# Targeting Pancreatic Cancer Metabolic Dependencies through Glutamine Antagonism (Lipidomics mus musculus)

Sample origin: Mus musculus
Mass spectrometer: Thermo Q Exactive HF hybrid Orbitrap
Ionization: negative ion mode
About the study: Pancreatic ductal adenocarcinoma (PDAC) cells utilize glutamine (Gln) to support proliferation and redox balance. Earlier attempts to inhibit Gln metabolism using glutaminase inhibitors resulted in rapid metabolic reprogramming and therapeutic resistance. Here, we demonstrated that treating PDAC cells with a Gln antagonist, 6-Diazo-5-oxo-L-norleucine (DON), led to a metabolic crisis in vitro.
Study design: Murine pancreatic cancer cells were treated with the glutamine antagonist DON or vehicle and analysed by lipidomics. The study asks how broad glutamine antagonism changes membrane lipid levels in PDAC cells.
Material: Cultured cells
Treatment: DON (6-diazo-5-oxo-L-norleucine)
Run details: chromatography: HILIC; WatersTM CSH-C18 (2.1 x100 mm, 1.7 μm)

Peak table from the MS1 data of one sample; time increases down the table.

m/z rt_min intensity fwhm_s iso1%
441.322 4.38 2.9e4 18 30
417.278 4.38 1.0e4 7 -
943.376 4.42 5.9e4 7 57
946.351 4.42 3.3e4 7 67
929.361 4.42 1.4e4 7 53
919.332 4.42 8.3e3 7 -
539.860 4.44 6.8e3 5 -
461.349 4.46 1.4e4 7 26
415.343 4.46 8.6e3 7 -
475.364 4.49 6.5e4 7 30
506.422 4.49 1.2e4 6 35
499.322 4.49 6.0e3 24 48
459.291 4.53 1.3e4 7 34
553.876 4.55 3.9e4 5 -
539.860 4.55 1.3e4 5 -
469.854 4.55 1.2e4 8 -
553.912 4.55 8.0e3 9 -
598.894 4.55 6.8e3 12 -
387.252 4.57 1.1e4 7 -
390.227 4.57 7.9e3 5 -
373.236 4.57 7.1e3 5 -
395.296 4.59 6.3e4 12 28
458.292 4.59 9.9e3 9 -
396.218 4.62 5.9e3 7 -
389.302 4.64 1.4e4 7 -
431.272 4.64 8.8e3 12 39
672.151 4.64 8.6e3 7 42
645.132 4.64 6.3e3 9 54
393.295 4.64 6.1e3 25 -
582.547 4.66 7.4e3 8 57
839.125 4.70 5.1e4 7 43
465.301 4.70 1.2e4 7 -
797.114 4.70 9.9e3 7 45
610.410 4.70 7.3e3 5 -
419.296 4.73 1.5e4 7 36
479.317 4.73 1.5e4 7 43
555.214 4.73 1.2e4 9 34
477.198 4.73 1.1e4 8 31
391.208 4.73 9.7e3 8 -
481.210 4.73 8.9e3 8 -
637.218 4.73 7.6e3 9 -
825.109 4.73 6.8e3 8 -
561.171 4.73 6.1e3 9 -
419.240 4.75 5.7e4 8 20
405.224 4.75 4.8e4 8 22
587.508 4.75 3.3e4 7 35
553.875 4.75 3.2e4 5 -
487.227 4.75 3.2e4 8 21
533.456 4.75 2.9e4 7 37
501.243 4.75 2.2e4 8 27
440.284 4.75 2.1e4 8 28
422.214 4.75 2.0e4 8 19
615.459 4.75 1.8e4 7 39
569.230 4.75 1.8e4 8 24
395.195 4.75 1.6e4 8 20
473.211 4.75 1.5e4 8 24
413.222 4.75 1.3e4 8 23
539.860 4.75 1.2e4 5 -
479.168 4.75 9.7e3 8 -
504.217 4.75 9.4e3 8 23
583.246 4.75 8.9e3 8 -
697.463 4.75 8.9e3 5 -
375.183 4.75 8.7e3 8 -
495.226 4.75 8.5e3 8 -
553.912 4.75 8.4e3 7 -
683.447 4.75 8.2e3 5 -
651.234 4.75 7.5e3 8 34
463.183 4.75 7.3e3 8 -
399.207 4.75 7.2e3 7 -
572.205 4.75 7.1e3 8 -
429.198 4.75 7.0e3 8 -
511.473 4.75 6.8e3 5 -
351.221 4.75 6.5e3 5 -
397.165 4.75 6.1e3 8 -
353.217 4.75 5.9e3 8 -
451.844 4.75 5.9e3 17 -
393.295 4.77 6.0e3 35 -
385.236 4.79 1.5e4 8 21
388.211 4.79 9.4e3 14 24
371.221 4.79 8.7e3 7 -
447.333 4.86 3.7e4 7 33
464.323 4.86 1.5e4 5 39
391.265 4.86 1.2e4 34 -
483.327 4.86 1.0e4 9 36
437.304 4.88 6.6e4 7 29
417.224 4.88 9.7e3 7 22
431.239 4.90 4.7e4 8 23
445.255 4.90 4.5e4 8 24
513.242 4.90 2.8e4 8 29
613.524 4.90 2.6e4 8 40
466.300 4.90 1.9e4 8 24
585.487 4.90 1.7e4 5 39
448.230 4.90 1.7e4 8 22
527.258 4.90 1.6e4 8 29
421.211 4.90 1.5e4 8 -
499.227 4.90 1.4e4 8 26
595.246 4.90 1.3e4 8 35
401.198 4.90 1.1e4 8 -
581.230 4.90 1.1e4 8 30
503.214 4.90 1.0e4 8 -
505.183 4.90 9.5e3 8 -
350.240 4.90 9.4e3 8 -
439.238 4.90 8.6e3 8 25
609.262 4.90 8.0e3 7 -
530.232 4.90 7.9e3 8 -
667.491 4.90 7.8e3 5 -
663.234 4.90 7.1e3 8 -
423.180 4.90 6.9e3 8 -
677.249 4.90 6.7e3 7 -
489.198 4.90 6.6e3 7 -
559.471 4.90 6.4e3 7 -
521.241 4.90 6.3e3 8 -
455.214 4.90 6.0e3 5 -
507.226 4.90 5.8e3 5 -
506.188 4.90 5.8e3 5 -
401.327 4.92 2.2e4 7 24
377.237 4.92 7.8e3 8 -
469.365 4.97 2.1e4 7 -
483.381 4.99 3.9e4 7 31
486.355 4.99 3.4e4 7 29
459.336 4.99 2.3e4 7 25
501.338 5.05 6.5e3 16 47
443.338 5.10 8.4e3 7 -
553.876 5.16 1.3e4 5 -
417.322 5.21 1.3e4 8 22
435.327 5.23 1.6e4 7 24
393.279 5.34 7.6e3 7 -
553.875 5.43 3.2e4 7 19
539.860 5.43 1.0e4 6 -
551.880 5.43 7.1e3 6 -
553.912 5.43 7.0e3 7 -
469.854 5.43 6.4e3 7 -
469.354 5.43 6.0e3 7 -
451.844 5.43 5.9e3 7 -
492.363 5.46 6.5e3 8 -
431.193 5.46 6.0e3 4 -
492.347 5.48 1.7e4 7 26
407.296 5.52 2.3e4 8 33
433.255 5.54 1.9e4 8 25
727.268 5.54 1.2e4 6 37
423.226 5.54 6.0e3 9 -
365.267 5.56 6.4e4 8 23
351.252 5.56 3.5e4 11 18
368.242 5.56 3.1e4 8 14
447.271 5.56 1.6e4 9 -
499.358 5.56 7.2e3 7 -
615.540 5.56 6.9e3 19 43
450.245 5.56 6.6e3 8 -
529.274 5.56 6.6e3 8 -
791.488 5.61 6.4e4 7 55
873.491 5.61 5.8e3 9 47
423.327 5.67 4.9e4 7 37
841.503 5.72 1.2e4 5 42
463.364 5.74 1.2e4 6 -
417.359 5.74 7.1e3 5 -
453.336 5.74 6.9e3 6 -
717.473 5.82 2.1e4 8 41
867.520 5.82 1.6e4 7 55
746.169 5.93 1.3e4 7 61
962.328 5.93 9.0e3 5 51
767.488 5.93 9.0e3 6 39
365.285 5.93 7.6e3 5 -
507.272 5.95 2.6e4 6 33
959.353 5.95 1.1e4 6 60
493.257 5.95 7.5e3 8 39
459.327 5.98 1.2e4 6 -
817.504 6.00 3.4e4 8 46
903.464 6.00 5.9e3 6 77
793.504 6.04 8.6e3 7 66
414.359 6.13 7.9e3 7 -
459.327 6.17 1.5e4 8 33
743.488 6.24 2.0e4 9 43
779.473 6.30 6.8e3 21 -
447.271 6.32 6.3e4 7 24
433.255 6.32 5.5e4 8 25
589.518 6.32 3.2e4 7 28
615.540 6.32 3.0e4 7 39
468.315 6.32 2.5e4 7 22
501.242 6.32 2.0e4 9 35
423.226 6.32 2.0e4 7 22
450.245 6.32 1.9e4 8 24
441.254 6.32 1.9e4 7 20
529.274 6.32 1.7e4 8 34
597.261 6.32 1.6e4 8 35
583.246 6.32 1.5e4 9 31
403.214 6.32 1.4e4 7 12
671.522 6.32 1.3e4 7 -
567.536 6.32 1.2e4 5 -
505.229 6.32 1.0e4 8 21
509.241 6.32 9.9e3 7 -
425.196 6.32 9.6e3 7 -
507.198 6.32 8.8e3 8 -
805.504 6.32 8.2e3 8 52
457.230 6.32 7.8e3 7 -
491.214 6.32 7.8e3 8 -
665.249 6.32 7.1e3 9 31
426.200 6.32 6.7e3 7 -
518.232 6.32 6.7e3 9 -
611.277 6.32 6.5e3 8 24
405.316 6.32 6.4e3 10 -
